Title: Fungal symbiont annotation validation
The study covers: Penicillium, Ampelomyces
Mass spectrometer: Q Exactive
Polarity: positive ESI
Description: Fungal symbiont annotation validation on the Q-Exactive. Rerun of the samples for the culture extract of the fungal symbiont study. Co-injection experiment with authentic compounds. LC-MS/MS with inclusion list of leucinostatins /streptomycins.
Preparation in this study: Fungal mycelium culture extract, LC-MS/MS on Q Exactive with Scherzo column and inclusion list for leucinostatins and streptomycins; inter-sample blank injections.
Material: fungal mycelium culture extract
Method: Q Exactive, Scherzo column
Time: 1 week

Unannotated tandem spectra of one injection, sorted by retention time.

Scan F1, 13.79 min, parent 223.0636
223.0635: 100
91.0573: 14
207.0314: 12
209.0119: 10
177.1261: 9
123.0797: 9

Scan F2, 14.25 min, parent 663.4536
495.2657: 100
551.3287: 82
327.0781: 82
439.2040: 79
607.3904: 47
383.1422: 45
153.1645: 7

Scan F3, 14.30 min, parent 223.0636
223.0636: 100
209.0135: 34
196.3886: 26
156.7851: 21
91.0576: 21

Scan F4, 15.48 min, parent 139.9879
74.0967: 100
116.9719: 65
114.0890: 11
139.9879: 5
98.9613: 4
83.0493: 3

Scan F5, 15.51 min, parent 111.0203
88.0043: 100
97.0096: 37
87.0041: 5
78.9991: 3

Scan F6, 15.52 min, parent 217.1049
217.1048: 100
170.9633: 27
188.9732: 15
84.9597: 6
152.9525: 4
176.9376: 4
184.9564: 3
104.9509: 3
208.2589: 3

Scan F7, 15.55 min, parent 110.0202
87.0042: 100
77.9990: 17
96.0093: 7
90.9477: 5
72.9374: 5
74.9979: 3

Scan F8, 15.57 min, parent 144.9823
121.9662: 100
122.0193: 89
97.0077: 14
99.0441: 10
103.9556: 6
144.9822: 5
100.0758: 3
81.0145: 3
71.0495: 3
78.9973: 3
127.0391: 2

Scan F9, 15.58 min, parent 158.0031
125.0026: 100
97.0077: 65
106.9920: 33
78.9973: 11
148.0186: 5
112.1121: 4
112.0759: 4
146.9614: 3
128.9508: 3
130.0083: 2

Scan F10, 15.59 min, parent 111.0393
88.0043: 100
97.0096: 47
89.0020: 7
87.0041: 7
83.0494: 4
83.0605: 3
98.0070: 3
78.9987: 3
106.0148: 2
79.0182: 2

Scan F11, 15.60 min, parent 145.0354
122.0193: 100
121.9662: 55
97.0077: 15
99.0441: 9
103.9555: 4
145.0354: 4
78.9973: 3
81.0145: 3
100.0757: 2
104.0086: 2
127.0390: 2

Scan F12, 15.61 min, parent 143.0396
79.0181: 100
120.0237: 38
88.0233: 37
70.0129: 18
97.0077: 16
84.9598: 4
118.9675: 3
78.9973: 3

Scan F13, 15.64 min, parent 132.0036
88.0043: 100
97.0096: 51
89.0020: 46
122.0192: 30
115.9641: 26
98.0073: 21
99.0033: 16
117.9596: 9
73.0288: 8
116.9721: 7
72.9375: 6
86.0966: 5
90.9475: 4
113.9637: 3

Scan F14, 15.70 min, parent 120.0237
97.0077: 100
120.0236: 94
96.9953: 31
78.9972: 17
102.0914: 14
102.0129: 7
78.9307: 7
96.9411: 5
115.0057: 4
103.0946: 4
79.0213: 3

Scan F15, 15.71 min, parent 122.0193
79.0181: 100
88.0233: 34
70.0129: 28
122.0193: 9
97.0077: 3

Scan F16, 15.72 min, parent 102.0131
79.0181: 100
97.0077: 54
88.0233: 33
70.0130: 24
78.9973: 8
74.9757: 3

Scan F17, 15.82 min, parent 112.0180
89.0019: 100
98.0073: 48
70.9421: 29
88.9525: 21
88.0043: 12
71.9296: 9
71.9406: 9
106.9630: 9
100.0113: 7
84.0809: 5
70.0654: 4
97.0095: 4
107.0003: 3
79.9968: 3

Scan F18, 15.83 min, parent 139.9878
116.9723: 100
74.0975: 72
114.0890: 8
98.9612: 4
80.9459: 3
98.9847: 3
111.9687: 3

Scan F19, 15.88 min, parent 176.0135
125.0026: 100
97.0077: 43
152.9643: 31
106.9920: 30
158.0031: 18
125.9537: 14
84.9272: 10
176.0131: 8
171.0268: 8
78.9973: 7
134.9543: 4
89.9884: 3

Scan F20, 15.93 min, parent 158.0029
125.0025: 100
97.0077: 60
106.9919: 32
78.9972: 10
146.9613: 6
128.9506: 6
153.9556: 3
112.0757: 3
148.0186: 3
90.9476: 3
134.9719: 3
135.9455: 3
72.9374: 2

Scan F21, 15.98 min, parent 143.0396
120.0236: 100
97.0077: 37
79.0181: 28
88.0232: 11
84.9598: 9
78.9972: 6
102.0129: 5
70.0129: 5
102.9703: 4
143.0415: 3
118.9677: 2
120.9807: 2
